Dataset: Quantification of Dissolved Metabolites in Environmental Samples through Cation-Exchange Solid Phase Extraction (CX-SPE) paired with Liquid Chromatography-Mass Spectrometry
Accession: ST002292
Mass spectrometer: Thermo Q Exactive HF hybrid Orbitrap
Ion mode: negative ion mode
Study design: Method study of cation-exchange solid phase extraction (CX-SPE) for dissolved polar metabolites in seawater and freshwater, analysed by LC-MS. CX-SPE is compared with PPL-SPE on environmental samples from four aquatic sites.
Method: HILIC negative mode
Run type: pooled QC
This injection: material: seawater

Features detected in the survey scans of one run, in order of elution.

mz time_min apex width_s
143.071 12.68 3.9e4 64
232.084 12.68 3.6e4 29
176.057 12.71 3.7e4 12
129.018 12.73 5.2e4 30
114.935 12.74 9.9e4 16
103.039 12.74 3.7e4 41
73.028 12.81 3.2e5 15
77.054 12.81 2.8e5 11
102.027 12.81 6.7e4 9
99.008 12.83 6.5e4 14
171.016 12.84 3.2e5 12
120.037 12.84 7.2e4 11
167.997 12.84 7.0e4 12
94.997 12.88 4.0e4 95
61.996 12.89 2.5e5 3
175.024 12.89 9.5e4 41
114.935 12.89 8.7e4 4
192.998 12.89 5.2e4 10
122.024 12.91 4.5e4 66
194.906 12.97 1.7e5 4
107.037 12.99 5.6e4 17
135.019 12.99 3.9e4 23
218.068 12.99 3.6e4 13
145.014 13.02 1.4e5 14
151.062 13.02 6.8e4 11
182.009 13.02 5.4e4 20
232.084 13.02 4.3e4 6
121.059 13.02 3.9e4 68
146.047 13.02 3.6e4 7
114.935 13.06 1.0e5 9
61.998 13.06 6.5e4 17
101.980 13.06 4.8e4 74
255.101 13.06 4.8e4 23
84.044 13.06 4.0e4 57
89.014 13.07 1.1e5 14
61.004 13.07 5.1e4 44
180.926 13.07 5.1e4 90
158.055 13.07 3.9e4 37
123.901 13.09 1.9e5 462
61.017 13.09 9.6e4 10
242.105 13.09 4.9e4 12
191.020 13.09 4.5e4 18
400.869 13.11 1.5e5 122
440.862 13.11 6.9e4 91
222.915 13.11 4.4e4 56
216.922 13.11 3.8e4 25
61.001 13.14 2.1e5 11
286.891 13.15 4.6e4 94
226.074 13.17 4.4e4 60
74.961 13.17 4.4e4 77
114.935 13.22 1.1e5 10
144.975 13.24 1.6e5 180
122.035 13.25 3.2e5 22
66.009 13.25 2.8e5 5
140.046 13.25 8.9e4 4
107.037 13.25 5.9e4 9
117.045 13.25 5.6e4 9
137.046 13.25 5.1e4 14
155.046 13.25 4.6e4 29
168.077 13.25 3.7e4 38
129.030 13.27 7.6e4 21
97.003 13.27 4.8e4 16
114.935 13.29 9.4e4 6
330.872 13.29 3.8e4 12
121.029 13.30 2.3e5 56
244.906 13.30 1.1e5 137
259.023 13.30 5.7e4 9
506.833 13.30 3.8e4 70
138.941 13.30 3.7e4 88
350.871 13.35 6.7e4 72
61.010 13.35 5.7e4 25
98.966 13.37 3.6e4 18
115.003 13.38 2.2e5 29
116.959 13.38 7.2e4 154
163.024 13.40 1.1e5 37
94.004 13.40 1.1e5 13
146.055 13.40 7.9e4 8
117.020 13.40 6.5e4 9
109.941 13.40 6.1e4 95
157.011 13.40 4.7e4 13
246.898 13.40 4.7e4 103
79.029 13.45 6.2e4 10
416.843 13.45 6.0e4 72
139.937 13.45 4.0e4 60
158.047 13.47 8.9e4 8
201.089 13.47 4.8e4 18
176.057 13.47 4.5e4 23
170.047 13.47 4.5e4 19
197.083 13.47 4.4e4 14
240.089 13.47 4.2e4 45
215.094 13.47 4.0e4 8
147.056 13.47 4.0e4 27
108.056 13.48 9.6e4 22
137.940 13.52 2.2e5 168
61.004 13.52 5.5e4 9
136.936 13.52 3.9e4 14
268.925 13.53 9.8e4 103
139.006 13.55 1.2e5 18
141.000 13.55 9.7e4 30
114.935 13.55 8.6e4 6
